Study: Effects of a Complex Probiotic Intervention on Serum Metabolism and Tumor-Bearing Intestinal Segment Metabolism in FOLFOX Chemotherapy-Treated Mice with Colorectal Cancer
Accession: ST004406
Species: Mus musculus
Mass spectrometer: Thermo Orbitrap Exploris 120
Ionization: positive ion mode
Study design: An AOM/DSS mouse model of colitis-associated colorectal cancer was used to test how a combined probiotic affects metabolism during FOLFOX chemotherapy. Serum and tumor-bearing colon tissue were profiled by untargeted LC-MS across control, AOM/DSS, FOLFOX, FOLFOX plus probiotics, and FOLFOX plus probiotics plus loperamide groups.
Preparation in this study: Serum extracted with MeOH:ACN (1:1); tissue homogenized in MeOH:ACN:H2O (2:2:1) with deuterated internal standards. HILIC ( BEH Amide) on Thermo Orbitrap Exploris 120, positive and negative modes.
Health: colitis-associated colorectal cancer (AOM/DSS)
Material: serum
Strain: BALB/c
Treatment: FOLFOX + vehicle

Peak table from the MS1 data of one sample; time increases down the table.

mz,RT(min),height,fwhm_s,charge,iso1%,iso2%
1111.590,1.25,4.1e5,15,-,-,-
234.040,1.25,3.3e5,16,-,-,-
79.896,1.25,3.1e5,20,-,-,-
228.122,1.25,2.9e5,3,-,-,-
715.146,1.25,2.5e5,13,-,-,-
1110.591,1.25,2.4e5,18,-,-,-
341.008,1.25,2.2e5,16,-,-,-
871.628,1.25,2.0e5,5,-,-,-
1109.593,1.25,2.0e5,13,-,-,-
312.547,1.25,1.9e5,18,-,-,-
105.090,1.25,1.9e5,13,-,-,-
78.564,1.25,1.8e5,18,-,-,-
291.999,1.25,1.6e5,19,-,-,-
421.549,1.25,1.5e5,19,-,-,-
1069.748,1.25,1.5e5,8,-,-,-
124.040,1.25,1.2e5,5,-,-,-
512.415,1.25,1.1e5,19,-,-,-
554.057,1.26,2.0e6,18,-,-,-
450.048,1.26,1.2e6,21,-,-,-
138.043,1.26,1.1e6,7,-,-,-
817.076,1.26,1.1e6,17,1,13,-
1193.092,1.26,8.4e5,19,-,-,-
1112.588,1.26,6.0e5,17,1,98,-
136.048,1.26,5.6e5,6,-,-,-
268.104,1.26,4.4e5,6,-,-,-
716.024,1.26,4.0e5,21,-,-,-
984.073,1.26,3.2e5,19,1,49,-
273.084,1.26,3.2e5,5,-,-,-
713.148,1.26,3.0e5,15,-,-,-
1037.077,1.26,2.9e5,19,-,-,-
152.022,1.26,2.7e5,5,-,-,-
194.070,1.26,2.1e5,13,-,-,-
612.182,1.26,2.0e5,50,-,-,-
871.577,1.26,1.8e5,29,-,-,-
366.548,1.26,1.7e5,19,-,-,-
416.556,1.26,1.4e5,19,-,-,-
601.071,1.26,1.4e5,7,-,-,-
161.059,1.26,1.4e5,17,-,-,-
394.048,1.26,1.3e5,13,-,-,-
146.060,1.26,1.1e5,12,-,-,-
80.118,1.26,1.0e5,7,-,-,-
658.066,1.27,9.8e5,21,-,-,-
181.053,1.27,8.6e5,7,-,-,-
825.064,1.27,5.0e5,19,-,-,-
341.044,1.27,4.9e5,15,-,-,-
604.064,1.27,3.6e5,9,-,-,-
84.081,1.27,3.4e5,50,-,-,-
505.048,1.27,3.0e5,16,-,-,-
452.045,1.27,2.9e5,16,-,-,-
686.201,1.27,2.8e5,45,-,-,-
1032.084,1.27,2.6e5,18,-,-,-
711.135,1.27,2.5e5,11,-,-,-
1036.078,1.27,2.2e5,31,-,-,-
928.073,1.27,1.9e5,9,-,-,-
472.555,1.27,1.9e5,19,-,-,-
715.129,1.27,1.9e5,14,-,-,-
343.295,1.27,1.7e5,9,-,-,-
178.040,1.27,1.6e5,17,-,-,-
1039.076,1.27,1.5e5,7,-,-,-
251.101,1.27,1.4e5,3,-,-,-
163.042,1.27,1.3e5,7,-,-,-
709.153,1.27,1.2e5,7,-,-,-
371.167,1.28,2.1e5,4,-,-,-
711.569,1.28,2.1e5,8,-,-,-
449.048,1.28,1.8e5,15,-,-,-
758.222,1.28,1.4e5,20,-,-,-
159.028,1.29,2.4e5,7,-,-,-
997.082,1.29,1.8e5,13,-,-,-
978.748,1.29,1.6e5,9,-,-,-
909.408,1.29,1.6e5,26,-,-,-
822.068,1.29,1.4e5,17,-,-,-
813.618,1.29,1.2e5,4,-,-,-
438.379,1.30,1.3e5,46,-,-,-
133.121,1.30,8.9e4,4,-,-,-
112.050,1.32,6.2e5,7,-,-,-
259.092,1.32,4.1e5,5,-,-,-
258.108,1.32,3.8e5,7,-,-,-
89.962,1.32,3.7e5,17,-,-,-
1088.082,1.32,2.2e5,16,-,-,-
997.746,1.32,1.9e5,16,-,-,-
223.071,1.32,1.7e5,5,-,-,-
548.067,1.32,1.3e5,13,-,-,-
90.073,1.33,1.7e5,17,-,-,-
982.741,1.33,1.5e5,5,-,-,-
781.553,1.33,1.3e5,11,-,-,-
1069.083,1.33,1.3e5,18,-,-,-
310.550,1.33,1.2e5,9,-,-,-
996.414,1.33,1.1e5,8,-,-,-
87.512,1.33,9.5e4,6,-,-,-
263.102,1.34,5.7e5,4,-,-,-
173.085,1.34,1.7e5,57,-,-,-
908.744,1.34,1.6e5,11,-,-,-
456.404,1.34,1.5e5,11,-,-,-
1119.578,1.34,1.3e5,8,-,-,-
1089.415,1.34,1.3e5,10,-,-,-
143.081,1.34,1.3e5,5,-,-,-
89.619,1.34,8.6e4,5,-,-,-
454.389,1.35,5.9e5,13,1,29,-
472.342,1.35,2.1e5,12,-,-,-
1115.082,1.35,1.5e5,22,-,-,-
877.567,1.35,1.2e5,9,-,-,-
307.107,1.35,1.1e5,7,-,-,-
130.159,1.35,1.1e5,7,-,-,-
74.060,1.35,1.1e5,17,-,-,-
1071.749,1.36,1.5e5,7,-,-,-
204.086,1.36,1.5e5,17,-,-,-
731.401,1.36,9.7e4,6,-,-,-
90.634,1.36,7.8e4,3,-,-,-
1087.419,1.37,1.7e5,13,-,-,-
1071.083,1.37,1.3e5,11,-,-,-
622.408,1.38,1.9e5,15,-,-,-
979.414,1.38,1.3e5,8,-,-,-
121.032,1.38,1.2e5,11,-,-,-
91.966,1.38,1.1e5,5,-,-,-
170.970,1.39,1.8e5,17,-,-,-
926.078,1.39,1.5e5,9,-,-,-
158.118,1.40,1.1e6,3,-,-,-
440.373,1.40,1.5e5,11,-,-,-
1116.081,1.40,1.3e5,9,-,-,-
1113.090,1.40,1.2e5,14,-,-,-
98.071,1.40,1.0e5,5,-,-,-
500.055,1.40,1.0e5,4,-,-,-
448.342,1.42,2.5e6,12,1,33,-
452.373,1.42,4.2e5,12,1,35,-
149.023,1.42,3.7e5,65,-,-,-
364.220,1.42,2.7e5,15,-,-,-
430.380,1.42,1.9e5,10,-,-,-
912.071,1.42,9.3e4,5,-,-,-
450.359,1.43,2.6e5,14,1,42,-
183.051,1.43,2.4e5,5,-,-,-
717.030,1.43,2.0e5,4,-,-,-
709.041,1.43,1.3e5,4,-,-,-
336.225,1.43,1.1e5,4,-,-,-
1069.752,1.43,1.0e5,5,-,-,-
102.128,1.44,2.4e6,51,-,-,-
226.082,1.44,1.5e6,6,1,9,-
713.035,1.44,3.9e5,4,-,-,-
711.040,1.44,3.7e5,4,-,-,-
910.742,1.44,1.1e5,9,-,-,-
759.223,1.44,9.8e4,6,-,-,-
89.738,1.45,1.2e6,5,-,-,-
87.044,1.45,3.3e5,2,-,-,-
154.168,1.45,2.5e5,3,-,-,-
1086.086,1.45,1.5e5,12,-,-,-
90.410,1.46,1.2e6,3,-,-,-
861.683,1.46,1.2e5,9,-,-,-
92.629,1.46,8.9e4,7,-,-,-
775.574,1.47,2.1e6,12,1,53,-
231.088,1.47,1.6e5,17,-,-,-
608.391,1.47,1.5e5,20,-,-,-
828.606,1.47,1.5e5,15,-,-,-
205.086,1.47,1.2e5,21,-,-,-
121.032,1.47,1.2e5,11,-,-,-
1085.419,1.47,1.0e5,7,-,-,-
86.175,1.47,9.8e4,7,-,-,-
831.637,1.48,1.1e6,13,1,53,-
89.290,1.48,2.1e5,11,-,-,-
89.401,1.48,1.1e5,7,-,-,-
1117.082,1.48,8.2e4,7,-,-,-
90.521,1.49,9.9e5,4,-,-,-
89.849,1.49,7.9e5,6,-,-,-
90.186,1.49,7.9e5,4,-,-,-
446.326,1.49,4.0e5,9,1,29,-
290.129,1.49,2.6e5,5,-,-,-
536.165,1.49,1.4e5,18,-,-,-
90.410,1.50,2.2e6,3,-,-,-
116.045,1.50,1.3e6,6,-,-,-
198.062,1.50,7.9e5,5,-,-,-
186.944,1.50,2.3e5,25,-,-,-
273.102,1.50,2.3e5,4,-,-,-
801.589,1.50,2.2e5,12,1,62,-
176.078,1.51,3.8e5,6,-,-,-
181.033,1.51,3.1e5,5,-,-,-
147.092,1.51,2.9e5,3,-,-,-
203.015,1.51,2.8e5,7,-,-,-
88.050,1.51,1.3e5,6,-,-,-
808.563,1.51,1.3e5,6,-,-,-
78.399,1.53,1.2e6,3,-,-,-
89.514,1.53,8.0e5,13,-,-,-
414.358,1.53,4.5e5,9,1,37,-
89.625,1.53,3.9e5,13,-,-,-
839.700,1.53,2.6e5,16,1,65,-
412.342,1.53,2.1e5,10,-,-,-
218.989,1.53,1.5e5,5,-,-,-
277.216,1.53,1.2e5,7,-,-,-
804.662,1.53,1.1e5,5,-,-,-
166.072,1.54,2.9e6,6,1,7,-
89.738,1.54,1.9e6,9,-,-,-
829.620,1.54,6.1e5,12,1,60,-
827.603,1.54,3.0e5,14,-,-,-
833.652,1.55,2.1e6,15,1,52,-
89.849,1.55,9.8e5,6,-,-,-
779.605,1.55,9.7e5,12,1,53,-
116.107,1.55,6.3e5,2,-,-,-
791.604,1.55,3.1e5,10,1,48,-
160.054,1.55,2.3e5,6,-,-,-
819.637,1.55,2.0e5,12,-,-,-
845.592,1.55,1.6e5,9,-,-,-
594.376,1.55,1.4e5,12,-,-,-
88.112,1.55,9.0e4,6,-,-,-
